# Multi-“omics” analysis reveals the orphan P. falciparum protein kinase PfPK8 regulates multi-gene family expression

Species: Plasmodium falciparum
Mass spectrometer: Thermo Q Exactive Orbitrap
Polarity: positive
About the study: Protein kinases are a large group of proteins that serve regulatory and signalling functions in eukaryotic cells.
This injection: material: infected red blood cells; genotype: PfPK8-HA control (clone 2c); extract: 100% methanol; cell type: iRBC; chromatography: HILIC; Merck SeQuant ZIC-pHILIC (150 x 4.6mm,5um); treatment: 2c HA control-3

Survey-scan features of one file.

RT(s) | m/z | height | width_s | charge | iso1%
469 | 299.711 | 1.3e6 | 6 | 2 | 29
469 | 239.139 | 1.2e6 | 5 | - | -
469 | 298.310 | 1.2e6 | 6 | - | -
469 | 339.251 | 1.2e6 | 6 | - | -
469 | 334.259 | 9.1e5 | 8 | - | -
469 | 330.336 | 8.9e5 | 7 | - | -
469 | 214.253 | 8.4e5 | 7 | - | -
469 | 662.818 | 7.4e5 | 6 | - | -
469 | 271.074 | 6.9e5 | 10 | - | -
469 | 325.358 | 6.8e5 | 8 | - | -
469 | 284.295 | 6.6e5 | 6 | - | -
469 | 315.228 | 5.8e5 | 6 | - | -
469 | 307.213 | 5.5e5 | 5 | - | -
469 | 324.228 | 5.4e5 | 7 | - | -
469 | 662.918 | 5.4e5 | 8 | - | -
469 | 347.248 | 5.2e5 | 4 | - | -
469 | 297.156 | 5.2e5 | 5 | - | -
469 | 343.222 | 5.0e5 | 8 | - | -
469 | 227.677 | 4.9e5 | 7 | - | -
469 | 248.149 | 4.3e5 | 9 | - | -
469 | 661.083 | 3.7e5 | 10 | - | -
469 | 97.684 | 2.8e5 | 4 | - | -
469 | 188.128 | 2.1e5 | 9 | - | -
470 | 442.266 | 9.4e5 | 7 | - | -
470 | 85.064 | 6.1e5 | 6 | - | -
470 | 258.181 | 5.1e5 | 5 | - | -
470 | 733.557 | 4.9e5 | 14 | - | -
470 | 316.321 | 4.3e5 | 6 | - | -
470 | 785.653 | 3.8e5 | 16 | - | -
470 | 111.044 | 3.6e5 | 19 | - | -
470 | 225.160 | 3.4e5 | 5 | - | -
470 | 213.178 | 2.6e5 | 5 | - | -
471 | 256.639 | 5.6e5 | 5 | - | -
471 | 265.644 | 4.2e5 | 4 | - | -
471 | 732.609 | 2.9e5 | 8 | - | -
471 | 736.575 | 2.6e5 | 35 | - | -
471 | 113.060 | 1.5e5 | 6 | - | -
472 | 640.587 | 8.7e5 | 34 | - | -
472 | 669.437 | 7.5e5 | 8 | - | -
472 | 801.683 | 3.5e5 | 30 | - | -
472 | 841.715 | 3.2e5 | 13 | 1 | 62
472 | 340.357 | 3.0e5 | 9 | - | -
472 | 351.251 | 2.4e5 | 8 | - | -
472 | 204.123 | 2.3e5 | 12 | - | -
472 | 90.409 | 2.2e5 | 5 | - | -
473 | 790.627 | 1.2e6 | 37 | 1 | 29
473 | 717.525 | 2.5e5 | 39 | - | -
473 | 776.613 | 2.5e5 | 19 | - | -
473 | 90.633 | 2.4e5 | 9 | - | -
473 | 172.169 | 2.3e5 | 39 | - | -
473 | 290.160 | 2.0e5 | 7 | - | -
473 | 167.093 | 1.7e5 | 5 | - | -
474 | 147.076 | 1.4e6 | 9 | - | -
474 | 786.598 | 1.2e6 | 36 | 1 | 56
474 | 882.606 | 1.0e6 | 69 | - | -
474 | 732.552 | 5.6e5 | 61 | - | -
474 | 742.536 | 5.2e5 | 51 | - | -
474 | 166.050 | 4.5e5 | 53 | - | -
474 | 788.543 | 3.4e5 | 61 | 1 | 49
474 | 163.042 | 3.2e5 | 9 | - | -
474 | 812.671 | 2.6e5 | 12 | - | -
474 | 843.728 | 2.5e5 | 35 | 1 | 79
474 | 577.517 | 2.4e5 | 18 | - | -
474 | 641.005 | 2.3e5 | 8 | - | -
474 | 785.586 | 2.0e5 | 15 | - | -
474 | 115.075 | 1.8e5 | 8 | - | -
474 | 195.122 | 1.8e5 | 23 | - | -
474 | 667.120 | 1.8e5 | 6 | - | -
474 | 675.870 | 1.7e5 | 5 | - | -
474 | 156.175 | 1.6e5 | 20 | - | -
474 | 829.713 | 1.5e5 | 15 | - | -
474 | 1134.783 | 1.5e5 | 8 | - | -
474 | 632.675 | 1.4e5 | 7 | - | -
474 | 848.767 | 1.4e5 | 30 | - | -
474 | 269.194 | 1.3e5 | 6 | - | -
474 | 190.127 | 1.3e5 | 8 | - | -
474 | 276.181 | 1.2e5 | 7 | - | -
475 | 638.571 | 6.3e5 | 35 | 1 | 40
475 | 669.937 | 5.9e5 | 8 | 2 | 66
475 | 101.071 | 5.4e5 | 20 | - | -
475 | 759.572 | 4.1e5 | 33 | - | -
475 | 782.568 | 2.7e5 | 36 | 1 | 58
475 | 880.590 | 2.5e5 | 43 | - | -
475 | 279.134 | 2.5e5 | 29 | - | -
475 | 808.585 | 2.3e5 | 26 | - | -
475 | 334.186 | 2.2e5 | 11 | - | -
475 | 235.173 | 2.2e5 | 12 | - | -
475 | 284.222 | 2.1e5 | 29 | - | -
475 | 610.540 | 2.0e5 | 11 | - | -
475 | 362.217 | 1.8e5 | 6 | - | -
475 | 654.214 | 1.7e5 | 7 | - | -
475 | 196.105 | 1.7e5 | 5 | - | -
475 | 86.096 | 1.3e5 | 8 | - | -
475 | 87.735 | 1.3e5 | 9 | - | -
475 | 311.342 | 1.2e5 | 7 | - | -
476 | 744.552 | 1.1e6 | 61 | - | -
476 | 299.081 | 7.6e5 | 9 | - | -
476 | 612.556 | 7.4e5 | 43 | 1 | 41
476 | 169.086 | 4.1e5 | 76 | - | -
476 | 116.070 | 2.9e5 | 49 | - | -
476 | 636.403 | 1.8e5 | 4 | - | -
476 | 721.553 | 1.7e5 | 15 | - | -
476 | 714.507 | 1.7e5 | 23 | - | -
476 | 874.783 | 1.6e5 | 31 | - | -
476 | 300.326 | 1.6e5 | 16 | - | -
476 | 850.783 | 1.6e5 | 10 | - | -
476 | 818.712 | 1.6e5 | 7 | - | -
476 | 443.269 | 1.5e5 | 14 | - | -
476 | 795.573 | 1.2e5 | 11 | - | -
476 | 690.345 | 1.2e5 | 8 | - | -
477 | 605.548 | 4.5e5 | 68 | - | -
477 | 810.598 | 2.8e5 | 34 | - | -
477 | 87.624 | 2.2e5 | 28 | - | -
477 | 90.409 | 1.9e5 | 27 | - | -
477 | 220.137 | 1.8e5 | 26 | - | -
477 | 270.164 | 1.4e5 | 9 | - | -
477 | 212.952 | 1.3e5 | 8 | - | -
478 | 775.604 | 3.7e5 | 17 | - | -
478 | 692.522 | 2.6e5 | 55 | - | -
478 | 756.552 | 2.1e5 | 18 | - | -
478 | 141.091 | 1.5e5 | 35 | - | -
479 | 605.546 | 4.0e5 | 13 | - | -
479 | 634.540 | 1.5e5 | 10 | - | -
479 | 872.769 | 1.5e5 | 14 | - | -
479 | 603.534 | 1.5e5 | 10 | - | -
480 | 720.547 | 5.9e5 | 61 | - | -
480 | 770.566 | 2.6e5 | 28 | 1 | 52
480 | 743.540 | 2.5e5 | 46 | - | -
480 | 762.528 | 2.2e5 | 55 | - | -
480 | 90.633 | 1.9e5 | 9 | - | -
480 | 238.115 | 1.2e5 | 8 | - | -
481 | 217.107 | 3.0e5 | 71 | - | -
481 | 767.541 | 1.3e5 | 11 | - | -
481 | 741.525 | 1.2e5 | 7 | - | -
483 | 752.557 | 1.2e5 | 12 | - | -
484 | 614.567 | 1.4e5 | 17 | - | -
485 | 314.342 | 2.1e5 | 30 | - | -
485 | 332.121 | 1.3e5 | 11 | - | -
485 | 875.789 | 1.2e5 | 12 | - | -
485 | 371.204 | 1.2e5 | 15 | - | -
486 | 310.139 | 9.5e5 | 33 | - | -
486 | 269.161 | 9.0e5 | 37 | - | -
486 | 234.133 | 3.0e5 | 63 | - | -
486 | 262.165 | 1.9e5 | 27 | - | -
486 | 263.096 | 1.3e5 | 13 | - | -
486 | 538.251 | 1.2e5 | 8 | - | -
487 | 146.980 | 5.0e5 | 86 | - | -
487 | 378.212 | 2.4e5 | 53 | - | -
487 | 636.556 | 2.3e5 | 42 | - | -
487 | 606.553 | 2.1e5 | 24 | - | -
487 | 876.799 | 1.9e5 | 35 | - | -
487 | 900.799 | 1.4e5 | 7 | - | -
487 | 866.582 | 1.3e5 | 34 | - | -
487 | 369.248 | 1.2e5 | 11 | - | -
488 | 794.568 | 2.7e5 | 37 | - | -
488 | 813.548 | 1.8e5 | 43 | - | -
488 | 881.591 | 1.5e5 | 9 | - | -
488 | 194.118 | 1.5e5 | 35 | - | -
489 | 883.610 | 5.4e5 | 65 | - | -
489 | 127.075 | 1.4e5 | 14 | - | -
490 | 146.081 | 6.5e5 | 59 | - | -
490 | 304.175 | 1.5e5 | 19 | - | -
490 | 97.065 | 1.3e5 | 10 | - | -
491 | 134.027 | 1.2e6 | 36 | - | -
491 | 171.113 | 7.3e5 | 92 | - | -
491 | 792.563 | 2.9e5 | 58 | - | -
491 | 740.521 | 2.6e5 | 46 | - | -
491 | 152.071 | 2.5e5 | 11 | - | -
491 | 148.043 | 2.4e5 | 22 | - | -
491 | 311.143 | 2.0e5 | 24 | - | -
491 | 246.133 | 1.5e5 | 27 | - | -
491 | 241.155 | 1.4e5 | 14 | - | -
492 | 403.197 | 7.3e5 | 31 | 1 | 24
492 | 440.250 | 4.7e5 | 71 | 1 | 33
492 | 641.590 | 3.2e5 | 35 | - | -
492 | 812.544 | 3.0e5 | 57 | - | -
492 | 814.560 | 1.8e5 | 8 | - | -
492 | 246.170 | 1.6e5 | 20 | - | -
492 | 283.140 | 1.5e5 | 6 | - | -
492 | 183.101 | 1.4e5 | 25 | - | -
492 | 189.114 | 1.4e5 | 11 | - | -
492 | 90.633 | 1.4e5 | 7 | - | -
492 | 233.915 | 1.4e5 | 30 | - | -
492 | 216.179 | 1.3e5 | 9 | - | -
492 | 155.106 | 1.2e5 | 5 | - | -
493 | 745.557 | 4.9e5 | 61 | - | -
493 | 531.255 | 4.9e5 | 27 | 1 | 36
493 | 200.097 | 1.8e5 | 5 | - | -
493 | 634.539 | 1.8e5 | 14 | - | -
493 | 575.246 | 1.7e5 | 22 | - | -
493 | 153.091 | 1.4e5 | 17 | - | -
493 | 626.571 | 1.2e5 | 11 | - | -
494 | 227.677 | 1.8e5 | 17 | - | -
494 | 274.165 | 1.2e5 | 23 | - | -
495 | 340.204 | 2.7e5 | 22 | 2 | 42
495 | 162.076 | 1.7e5 | 25 | - | -
495 | 157.086 | 1.4e5 | 21 | - | -
495 | 235.913 | 1.2e5 | 16 | - | -
495 | 877.803 | 1.2e5 | 17 | - | -
496 | 223.096 | 3.9e5 | 68 | - | -
496 | 133.072 | 1.6e5 | 4 | - | -
496 | 706.536 | 1.5e5 | 8 | - | -
496 | 206.139 | 1.2e5 | 25 | - | -
497 | 276.196 | 2.2e5 | 33 | - | -
497 | 260.161 | 2.0e5 | 20 | - | -
497 | 799.669 | 1.5e5 | 4 | - | -
497 | 811.602 | 1.2e5 | 16 | - | -
497 | 114.091 | 1.2e5 | 26 | - | -
498 | 418.201 | 7.4e5 | 68 | 1 | 18
498 | 262.118 | 1.7e5 | 28 | - | -
499 | 384.187 | 7.2e5 | 63 | 1 | 22
500 | 318.166 | 1.8e5 | 52 | - | -
500 | 265.180 | 1.4e5 | 21 | - | -
500 | 472.377 | 1.3e5 | 9 | - | -
500 | 307.212 | 1.2e5 | 10 | - | -
501 | 768.552 | 4.4e5 | 63 | - | -
501 | 104.071 | 4.1e5 | 66 | - | -
501 | 87.624 | 1.3e5 | 5 | - | -
502 | 340.215 | 4.1e5 | 13 | 2 | 41
502 | 171.102 | 2.8e5 | 75 | - | -
502 | 251.069 | 2.3e5 | 24 | - | -
502 | 453.276 | 2.0e5 | 10 | - | -
502 | 642.598 | 1.2e5 | 11 | - | -
502 | 693.526 | 1.2e5 | 9 | - | -
503 | 261.144 | 3.4e5 | 56 | - | -
503 | 239.126 | 2.3e5 | 8 | - | -
503 | 667.340 | 2.1e5 | 19 | - | -
503 | 123.080 | 1.9e5 | 41 | - | -
503 | 212.112 | 1.5e5 | 9 | - | -
503 | 339.754 | 1.4e5 | 9 | - | -
503 | 752.558 | 1.4e5 | 12 | - | -
503 | 818.710 | 1.2e5 | 10 | - | -
504 | 246.145 | 1.9e5 | 50 | - | -
504 | 741.525 | 1.3e5 | 19 | - | -
504 | 887.560 | 1.3e5 | 9 | - | -
507 | 239.080 | 2.8e5 | 8 | - | -
507 | 340.316 | 1.7e5 | 6 | - | -
507 | 347.249 | 1.3e5 | 12 | - | -
508 | 187.126 | 1.6e5 | 13 | - | -
508 | 334.260 | 1.4e5 | 9 | - | -
508 | 257.150 | 1.4e5 | 26 | - | -
508 | 90.409 | 1.2e5 | 12 | - | -
509 | 769.555 | 2.4e5 | 49 | - | -
509 | 453.291 | 1.4e5 | 6 | - | -
509 | 87.624 | 1.4e5 | 15 | - | -
509 | 419.203 | 1.4e5 | 12 | - | -
509 | 90.633 | 1.2e5 | 15 | - | -
510 | 340.225 | 3.6e5 | 6 | - | -
510 | 200.201 | 2.7e5 | 76 | - | -
510 | 733.620 | 1.5e5 | 4 | - | -
511 | 224.128 | 1.8e5 | 37 | - | -
511 | 181.122 | 1.2e5 | 14 | - | -
512 | 235.172 | 2.1e5 | 18 | - | -
512 | 103.955 | 1.3e5 | 6 | - | -
513 | 132.065 | 4.9e5 | 51 | - | -
513 | 357.177 | 1.4e5 | 9 | - | -
513 | 238.114 | 1.2e5 | 9 | - | -
514 | 340.304 | 5.1e5 | 8 | 2 | 41
514 | 220.118 | 4.1e5 | 35 | - | -
514 | 239.073 | 3.3e5 | 4 | - | -
514 | 219.097 | 2.5e5 | 48 | - | -
514 | 130.966 | 2.3e5 | 11 | - | -
514 | 340.203 | 2.2e5 | 4 | - | -
514 | 453.412 | 1.9e5 | 6 | - | -
514 | 204.123 | 1.9e5 | 9 | - | -
514 | 100.112 | 1.8e5 | 18 | - | -
514 | 362.217 | 1.8e5 | 12 | - | -
514 | 132.965 | 1.3e5 | 7 | - | -
514 | 294.206 | 1.2e5 | 5 | - | -
515 | 600.404 | 1.3e5 | 30 | - | -
515 | 138.091 | 1.2e5 | 15 | - | -
516 | 249.108 | 1.7e5 | 19 | - | -
516 | 752.559 | 1.3e5 | 13 | - | -
517 | 286.310 | 1.8e5 | 29 | - | -
517 | 313.249 | 1.7e5 | 23 | - | -
517 | 212.112 | 1.5e5 | 21 | - | -
518 | 303.153 | 5.3e5 | 41 | - | -
518 | 340.215 | 5.2e5 | 6 | 2 | 43
518 | 179.106 | 4.2e5 | 64 | - | -
518 | 251.164 | 2.5e5 | 7 | - | -
518 | 854.574 | 2.1e5 | 49 | - | -
518 | 453.276 | 2.1e5 | 29 | - | -
518 | 300.706 | 1.5e5 | 10 | - | -
518 | 187.144 | 1.4e5 | 25 | - | -
518 | 194.084 | 1.4e5 | 19 | - | -
518 | 439.181 | 1.3e5 | 19 | - | -
518 | 170.092 | 1.2e5 | 6 | - | -
519 | 284.331 | 1.2e6 | 55 | - | -
519 | 128.071 | 1.2e6 | 93 | 1 | 8
519 | 239.139 | 9.5e5 | 6 | - | -
519 | 314.280 | 5.8e5 | 63 | - | -
519 | 457.233 | 3.6e5 | 24 | - | -
519 | 164.092 | 2.4e5 | 13 | - | -
519 | 414.292 | 2.1e5 | 12 | - | -
519 | 262.165 | 2.1e5 | 7 | - | -
519 | 298.347 | 2.0e5 | 20 | - | -
519 | 104.107 | 1.7e5 | 7 | - | -
519 | 339.753 | 1.7e5 | 10 | - | -
519 | 90.055 | 1.5e5 | 17 | - | -
519 | 278.160 | 1.4e5 | 11 | - | -
519 | 809.586 | 1.2e5 | 3 | - | -
519 | 814.559 | 1.3e5 | 4 | - | -
519 | 200.097 | 1.2e5 | 8 | - | -
520 | 88.075 | 1.3e5 | 24 | - | -
522 | 377.145 | 4.2e5 | 15 | 1 | 24
522 | 195.122 | 1.7e5 | 8 | - | -
522 | 838.556 | 1.2e5 | 7 | - | -
522 | 300.203 | 4.0e5 | 25 | - | -
522 | 285.334 | 2.9e5 | 49 | - | -
522 | 225.098 | 2.6e5 | 54 | - | -
522 | 540.248 | 1.9e5 | 9 | - | -
522 | 336.201 | 1.4e5 | 13 | - | -
523 | 343.306 | 2.0e5 | 24 | - | -
523 | 622.285 | 1.8e5 | 5 | - | -
523 | 244.202 | 1.5e5 | 10 | - | -
524 | 615.244 | 1.2e5 | 10 | - | -
525 | 139.075 | 1.3e5 | 9 | - | -
526 | 100.112 | 1.4e5 | 4 | - | -
526 | 158.154 | 1.3e5 | 8 | - | -
526 | 218.139 | 1.3e5 | 10 | - | -
526 | 277.731 | 1.3e5 | 15 | - | -
527 | 247.144 | 1.1e6 | 13 | - | -
527 | 114.055 | 2.4e5 | 28 | - | -
528 | 277.062 | 1.1e6 | 35 | - | -
528 | 100.076 | 7.9e5 | 71 | - | -
528 | 272.160 | 1.7e5 | 11 | - | -
528 | 454.848 | 1.6e5 | 6 | - | -
528 | 263.084 | 1.6e5 | 6 | - | -
528 | 452.359 | 1.5e5 | 13 | - | -
528 | 212.073 | 1.4e5 | 18 | - | -
528 | 199.217 | 1.3e5 | 17 | - | -
528 | 195.065 | 1.3e5 | 23 | - | -
529 | 387.188 | 2.8e5 | 20 | 1 | 19
529 | 88.075 | 1.7e5 | 12 | - | -
530 | 370.200 | 2.5e5 | 52 | - | -
530 | 244.263 | 2.2e5 | 30 | - | -
530 | 260.169 | 1.7e5 | 5 | - | -
531 | 216.142 | 2.6e5 | 34 | - | -
532 | 656.299 | 2.8e5 | 25 | 1 | 25
532 | 232.154 | 2.5e5 | 42 | - | -
532 | 344.165 | 2.0e5 | 21 | - | -
534 | 811.667 | 2.3e5 | 15 | - | -
534 | 1028.654 | 2.1e5 | 21 | 1 | 75
534 | 1103.675 | 1.6e5 | 13 | - | -
534 | 150.112 | 1.5e5 | 6 | - | -
534 | 278.211 | 1.3e5 | 13 | - | -
535 | 956.636 | 5.0e5 | 44 | - | -
535 | 985.670 | 2.5e5 | 45 | - | -
535 | 262.091 | 2.3e5 | 21 | - | -
535 | 499.243 | 2.3e5 | 23 | - | -
535 | 177.091 | 1.8e5 | 6 | - | -
535 | 353.352 | 1.6e5 | 13 | - | -
535 | 484.244 | 1.4e5 | 13 | - | -
536 | 343.160 | 1.1e6 | 28 | - | -
536 | 88.075 | 1.6e5 | 4 | - | -
538 | 984.668 | 5.4e5 | 28 | - | -
538 | 982.649 | 1.8e5 | 12 | - | -
540 | 501.184 | 2.5e5 | 9 | - | -
541 | 655.296 | 7.8e5 | 44 | - | -
541 | 515.160 | 7.0e5 | 57 | - | -
541 | 957.639 | 2.4e5 | 21 | - | -
541 | 130.966 | 2.2e5 | 4 | - | -
541 | 356.755 | 1.9e5 | 7 | - | -
542 | 145.097 | 1.4e6 | 391 | - | -
542 | 212.103 | 1.2e5 | 10 | - | -
544 | 100.075 | 6.8e5 | 6 | - | -
544 | 409.211 | 4.1e5 | 37 | - | -
544 | 192.138 | 2.6e5 | 16 | - | -
544 | 227.677 | 2.4e5 | 6 | - | -
544 | 204.122 | 2.3e5 | 7 | - | -
544 | 606.553 | 2.2e5 | 18 | - | -
544 | 759.572 | 1.9e5 | 6 | - | -
547 | 853.500 | 5.7e5 | 10 | - | -
547 | 239.208 | 4.1e5 | 14 | - | -
547 | 239.052 | 3.0e5 | 11 | - | -
548 | 462.212 | 9.6e5 | 15 | - | -
548 | 443.223 | 3.6e5 | 15 | - | -
548 | 239.159 | 2.9e5 | 6 | - | -
548 | 284.164 | 2.6e5 | 6 | - | -
548 | 304.175 | 2.5e5 | 7 | - | -
549 | 699.315 | 6.6e5 | 12 | 1 | 57
550 | 477.278 | 8.9e5 | 4 | - | -
550 | 720.294 | 4.5e5 | 15 | - | -
550 | 681.322 | 2.4e5 | 11 | - | -
551 | 268.103 | 6.3e5 | 14 | - | -
551 | 177.127 | 4.5e5 | 12 | - | -
551 | 463.215 | 3.3e5 | 8 | - | -
551 | 482.197 | 3.2e5 | 7 | - | -
551 | 854.503 | 3.1e5 | 7 | - | -
551 | 958.394 | 2.4e5 | 11 | - | -
551 | 243.106 | 1.4e5 | 12 | - | -
551 | 199.217 | 1.2e5 | 8 | - | -
552 | 88.075 | 3.1e5 | 6 | - | -
553 | 239.058 | 9.9e5 | 6 | - | -
553 | 936.411 | 4.1e5 | 14 | - | -
553 | 300.204 | 3.9e5 | 7 | - | -
553 | 245.149 | 3.1e5 | 4 | - | -
554 | 224.111 | 8.8e5 | 13 | - | -
554 | 786.599 | 4.0e5 | 6 | - | -
554 | 279.159 | 3.5e5 | 13 | - | -
